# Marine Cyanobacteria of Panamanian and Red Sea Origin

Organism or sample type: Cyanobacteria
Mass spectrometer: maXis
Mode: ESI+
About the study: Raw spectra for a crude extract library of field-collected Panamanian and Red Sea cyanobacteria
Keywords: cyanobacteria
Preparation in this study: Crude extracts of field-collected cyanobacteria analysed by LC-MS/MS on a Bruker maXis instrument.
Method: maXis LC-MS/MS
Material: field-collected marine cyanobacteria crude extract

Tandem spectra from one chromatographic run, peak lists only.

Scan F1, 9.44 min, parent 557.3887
mz,intensity
105.0720,5
123.0841,5
131.0941,5
161.0948,3
176.1065,4
186.8326,5
190.1169,5
196.0782,5
217.0993,3
220.0943,18
221.1028,5
233.0658,5
261.1147,4
292.1342,5
384.2903,5
386.3013,4
417.2870,8
417.7823,7
493.3348,5
495.3512,16
496.3415,4
525.3647,23
526.3729,5
527.3815,9
527.4506,4
528.3844,9
554.8527,4
555.2858,5
555.3290,6
555.3940,4
557.3912,100

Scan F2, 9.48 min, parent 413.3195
mz,intensity
135.1133,7
185.1385,8
190.1247,11
207.1512,17
233.1301,5
285.2486,6
395.3683,8
411.3493,5
411.3975,6
413.3228,100

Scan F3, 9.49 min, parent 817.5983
mz,intensity
817.6021,100

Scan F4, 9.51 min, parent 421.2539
mz,intensity
105.0676,5
121.1009,3
153.0570,6
154.0664,3
171.1112,4
278.0985,3
281.1832,4
304.1458,4
321.2403,3
390.7066,4
407.3398,8
419.2752,3
419.3439,3
421.2566,100

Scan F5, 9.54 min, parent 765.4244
mz,intensity
125.0030,4
169.0292,3
190.1251,4
223.0973,5
256.9640,4
309.1783,5
311.1939,4
359.1756,3
369.1435,5
369.1911,3
369.2993,12
421.2443,5
496.3838,5
533.3533,4
653.3663,6
760.9875,4
761.5717,3
762.4941,4
762.5292,7
763.5570,12
765.4277,100

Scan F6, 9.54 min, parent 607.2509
mz,intensity
187.0663,7
190.1261,5
197.0763,6
281.1908,7
305.2427,7
311.2274,7
321.2422,7
349.2287,7
437.8467,6
446.2527,12
462.7742,7
469.8777,8
474.2449,5
475.2106,22
476.2180,7
476.2675,5
491.2503,5
492.2654,7
501.2231,7
502.2294,9
503.2313,9
506.2264,7
514.2127,7
518.2189,8
519.2336,7
529.2272,7
530.2242,12
535.2173,6
547.2355,44
548.2372,26
549.2563,16
592.7597,6
604.2282,5
604.3882,6
605.2349,31
607.2553,100

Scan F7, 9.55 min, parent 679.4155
mz,intensity
125.0006,6
165.0864,5
169.0272,9
209.1295,6
211.1377,4
231.0600,6
234.1265,8
323.1638,7
343.1895,9
370.1775,4
407.2514,7
426.2343,7
463.3064,5
527.3876,6
528.3810,5
546.3017,6
565.2652,4
565.3165,12
566.3080,12
605.3937,5
676.4741,7
677.3770,30
677.4406,33
679.4160,100

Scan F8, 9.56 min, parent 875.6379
mz,intensity
112.1155,2
115.1113,2
190.1269,1
309.1756,1
327.1516,2
337.1967,2
369.2957,1
413.2790,1
460.3087,2
468.3424,1
532.2997,2
651.2305,1
683.4254,2
809.4507,1
872.5350,1
873.4947,2
875.6422,100

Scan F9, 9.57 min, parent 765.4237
mz,intensity
125.0002,8
164.1572,5
169.0239,8
369.2914,5
385.1562,4
386.2395,4
421.2522,5
507.2909,5
545.2453,3
653.3737,4
654.3483,7
761.4822,6
761.5391,3
762.4680,3
763.4440,7
763.5482,10
765.4269,100

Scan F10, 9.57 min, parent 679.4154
mz,intensity
124.9980,19
135.1254,6
161.0925,4
169.0259,13
184.0690,5
190.1237,5
247.2044,5
257.0773,5
291.2240,7
319.1859,4
345.1972,4
392.1663,6
419.2320,6
439.1562,6
447.2855,6
449.2838,6
463.3086,4
528.3038,4
547.3100,5
565.3141,19
566.3093,6
677.2106,6
677.3750,25
677.4304,30
677.9095,4
679.4185,100

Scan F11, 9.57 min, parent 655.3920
mz,intensity
122.0645,5
133.0644,6
149.0598,11
159.0807,6
161.0768,7
163.1115,28
205.1176,13
207.1136,7
213.1279,6
219.1765,19
267.1233,65
268.1320,12
323.1853,100
324.1865,15
401.2635,9
415.1743,26
421.7384,6
433.1873,25
434.1877,11
463.3037,48
464.3034,21
465.3061,6
471.2324,18
489.2479,58
490.2525,10
525.2631,6
527.2938,16
528.3024,16
543.2664,39
544.2750,9
545.3109,38
546.3136,13
583.3599,10
601.3604,11
639.4267,9
655.3979,58

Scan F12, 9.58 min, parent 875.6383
mz,intensity
144.0631,2
175.0391,1
184.0753,2
190.1254,2
301.9509,1
422.2494,1
534.3417,2
576.3423,1
636.4213,1
663.5278,1
679.3685,1
837.3609,1
843.6267,1
844.6310,1
862.5410,1
875.6435,100

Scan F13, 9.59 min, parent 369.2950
mz,intensity
95.0868,4
121.0603,3
221.1560,3
310.2908,2
367.2621,3
369.2963,100

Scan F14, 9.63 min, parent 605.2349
mz,intensity
164.1140,6
189.1287,7
268.1267,6
325.2072,7
431.2293,6
446.3153,6
471.1765,6
473.2355,8
483.1714,8
483.2227,9
484.1833,6
484.2289,16
488.2171,8
490.2455,12
497.1997,10
498.2056,26
499.2120,39
500.2201,50
501.2249,39
502.2298,20
518.2285,10
519.2293,9
527.2114,21
528.2062,11
528.2130,14
529.2223,45
530.2241,24
531.2344,6
547.2323,17
548.2356,8
549.2501,6
602.4225,7
603.2252,34
603.3494,6
603.4103,9
605.2386,100

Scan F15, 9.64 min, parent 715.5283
mz,intensity
177.1224,4
221.1408,4
421.2570,14
471.5773,3
500.8702,4
580.1184,4
700.2158,3
703.3563,3
705.4761,6
712.9877,4
713.3521,6
713.4243,5
713.5182,6
713.5978,3
713.9795,9
715.5327,100

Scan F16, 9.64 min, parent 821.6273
mz,intensity
115.1133,5
171.0684,3
184.0784,3
190.1256,3
207.1514,3
227.1265,4
228.1300,3
301.1430,2
309.0705,3
309.1307,6
419.4348,4
421.2564,100
421.3436,3
421.7987,2
422.2605,38
423.2637,11
425.2849,2
427.2500,3
454.4019,3
529.3445,2
809.5268,2
817.5969,3
818.5948,5
819.6019,5

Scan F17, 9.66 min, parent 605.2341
mz,intensity
419.2824,11
444.2294,9
482.2023,9
483.2067,12
484.1977,9
485.1991,10
485.2207,12
486.2058,13
488.2148,12
489.2112,10
490.2434,19
498.2018,40
499.2093,34
500.2169,40
501.2268,51
502.2287,25
503.2380,18
504.2430,8
512.1909,9
516.2087,9
517.2497,10
527.2103,21
528.2133,17
529.2241,44
530.2235,19
531.2336,25
545.2209,10
547.2350,10
550.2670,10
559.2335,11
560.2289,9
591.2620,15
603.2234,63
603.4119,20
603.4677,9
605.2375,100

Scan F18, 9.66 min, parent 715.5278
mz,intensity
133.0851,2
165.1290,2
177.1133,3
357.3218,2
407.2798,3
421.2584,5
489.2362,2
713.3044,2
713.5242,3
713.9753,2
715.5324,100

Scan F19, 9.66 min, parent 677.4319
mz,intensity
124.9999,56
147.0853,24
165.0910,34
168.0918,22
169.0249,21
174.9812,22
187.0446,27
223.0934,20
236.1262,20
239.1163,22
247.2068,39
249.2139,22
257.0722,31
267.1170,31
268.1297,35
291.2344,24
325.1891,20
325.2856,19
375.2705,20
389.2458,24
416.1609,19
421.2591,34
440.1739,27
467.3051,20
495.3478,23
513.4256,32
545.3148,46
565.3175,54
566.3278,26
579.6627,25
599.2371,24
636.3372,25
674.3915,25
675.4440,40
675.4949,58
677.4366,100

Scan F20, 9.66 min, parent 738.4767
mz,intensity
121.0625,16
133.0947,19
147.0824,12
149.0921,9
163.0454,14
165.0885,16
169.0214,17
177.1107,15
190.1264,14
210.1166,11
227.1304,10
247.2050,18
257.0788,10
301.1108,11
329.2128,14
337.1402,14
339.2635,12
421.2582,29
422.2658,15
430.0706,14
483.2079,18
489.3099,10
551.3613,16
609.3444,28
613.3094,11
631.3210,12
632.3200,9
680.4178,9
684.6149,14
689.1550,14
695.3898,10
721.4626,71
722.4840,21
736.0066,27
736.4900,45
738.4674,100

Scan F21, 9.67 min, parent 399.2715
mz,intensity
125.0602,5
135.0497,3
136.0487,4
153.0545,100
154.0598,8
155.0599,7
157.1047,5
171.0658,24
171.1362,2
172.0716,6
196.2008,4
209.1137,4
225.1608,4
227.1255,26
228.0799,4
228.1311,3
283.1877,14
284.1956,6
301.1474,3
339.2491,7
341.2633,4
389.4773,4
397.2924,2
397.3839,3
397.4532,3

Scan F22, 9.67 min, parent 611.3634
mz,intensity
419.2803,10
420.2771,3
459.2239,3
460.2228,3
461.2357,3
475.2098,4
476.2196,8
477.2220,6
478.2277,3
485.2315,4
486.2198,5
487.2097,4
499.2395,11
500.2485,4
502.2258,3
503.2421,4
504.2498,4
515.2475,4
516.2535,3
521.2513,4
523.2229,4
531.2409,14
532.2422,8
533.2494,5
549.2550,6
550.2534,10
551.2620,6
559.2332,21
560.2377,5
577.2404,6
591.2597,13
592.2576,5
593.2691,4
608.3517,3
609.2701,100
611.3670,11

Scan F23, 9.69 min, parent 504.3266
mz,intensity
123.0420,25
133.0637,29
151.0754,65
152.0793,15
161.0586,37
177.1370,27
179.0701,86
197.0839,36
198.0793,15
199.0930,18
219.1815,21
223.1415,28
239.0937,20
241.0653,18
252.1322,21
253.1425,74
254.1508,15
255.1510,24
313.1619,21
335.1681,17
393.2285,27
444.3165,27
448.2808,15
458.3606,33
465.3291,15
490.8955,23
500.9803,23
502.3113,38
502.3733,20
504.3309,100

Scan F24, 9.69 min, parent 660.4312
mz,intensity
107.0479,7
109.1021,10
119.0843,6
147.0783,6
149.0582,10
150.0641,6
159.0814,11
161.0830,11
163.1115,51
164.1142,9
190.1262,6
209.1323,6
213.1214,6
219.1758,21
267.1222,86
268.1246,24
323.1853,100
324.1911,21
325.1861,10
332.2723,7
415.1744,20
416.1828,13
433.1864,38
434.1895,10
464.3085,6
471.2356,25
472.2428,16
489.2466,58
490.2502,31
491.2538,14
527.2982,37
528.3010,16
545.3107,56
546.3142,27
547.3152,12
583.3598,8

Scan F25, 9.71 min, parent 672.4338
mz,intensity
102.0642,8
133.0817,12
165.0877,11
169.0263,8
184.0697,16
211.2024,8
219.1664,13
267.1253,53
268.1284,17
323.1886,25
324.1867,18
349.2702,18
357.1972,8
379.2467,11
415.1761,24
416.1669,19
433.1987,14
439.1541,11
471.2414,8
472.2534,15
489.2349,8
527.2968,16
545.3090,53
546.3112,18
560.3324,8
601.3666,16
602.3755,10
650.9077,8
657.4323,9
669.3030,11
669.9545,42
670.3077,13
670.4669,21
670.5565,12
670.6203,8
672.4322,100

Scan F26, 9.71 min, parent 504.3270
mz,intensity
95.0579,14
133.0662,17
151.0738,38
164.0804,11
179.0751,16
180.0339,10
197.0830,36
205.1339,7
219.1700,7
223.1469,14
224.1857,10
236.1392,9
241.1438,11
253.1391,19
313.1663,15
353.1941,11
425.2777,8
501.3754,14
502.3127,25
502.4454,11
504.3289,100

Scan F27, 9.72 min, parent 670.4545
mz,intensity
102.0663,49
117.0866,30
177.1109,77
178.1203,33
188.1088,36
219.1786,24
221.1312,30
267.1221,100
268.1325,39
323.1846,98
335.2302,24
349.2764,24
357.2067,29
357.3337,22
379.2510,49
415.1731,36
421.2466,40
433.1715,36
433.1951,36
471.2357,45
489.2387,75
490.2410,26
527.2992,30
529.3879,22
545.3198,64
601.3759,37
602.3744,25
630.3565,28
657.4457,41
661.9097,33
662.4614,43
667.3080,43
667.9833,24
668.2527,22
668.2938,35
670.4521,40

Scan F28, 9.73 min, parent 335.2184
mz,intensity
168.0287,19
169.0285,3
171.0646,6
195.0901,3
222.1221,3
223.0963,3
224.0881,9
224.1322,5
224.1647,4
233.0741,3
299.2823,3
333.1596,3
333.2781,3
335.2194,100

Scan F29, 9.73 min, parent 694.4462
mz,intensity
127.0786,10
129.1272,21
131.0841,7
137.0939,13
144.0753,15
163.1152,14
169.1228,15
185.9768,7
191.1465,8
195.1370,13
209.1280,9
221.1543,7
247.1645,10
265.2157,7
275.2369,7
291.2307,13
301.1076,8
344.2693,7
437.3441,7
439.1637,14
469.3691,16
501.3969,10
507.3309,10
519.4243,7
533.4156,14
534.4144,13
565.3165,7
566.3086,13
587.2895,19
661.5188,7
677.4390,19
678.4384,19
691.4606,10
691.9641,23
692.4720,19
694.4470,100

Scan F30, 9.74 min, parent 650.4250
mz,intensity
117.0671,4
121.0655,3
133.0885,8
136.1119,5
144.0820,4
164.0981,4
165.0909,3
169.0275,6
190.1195,4
191.0723,4
232.0735,7
273.2368,4
291.2234,6
335.2172,100
336.2236,37
395.1487,11
396.1527,6
463.3046,6
518.2057,4
543.2670,32
575.2579,5
576.2751,4
603.2654,5
607.2920,4
617.2746,4
621.1311,4
633.4194,15
634.4297,4
635.2900,5
635.4176,5
639.4301,4
639.9318,3
647.4267,7
647.9376,14
648.4391,16
650.4230,72
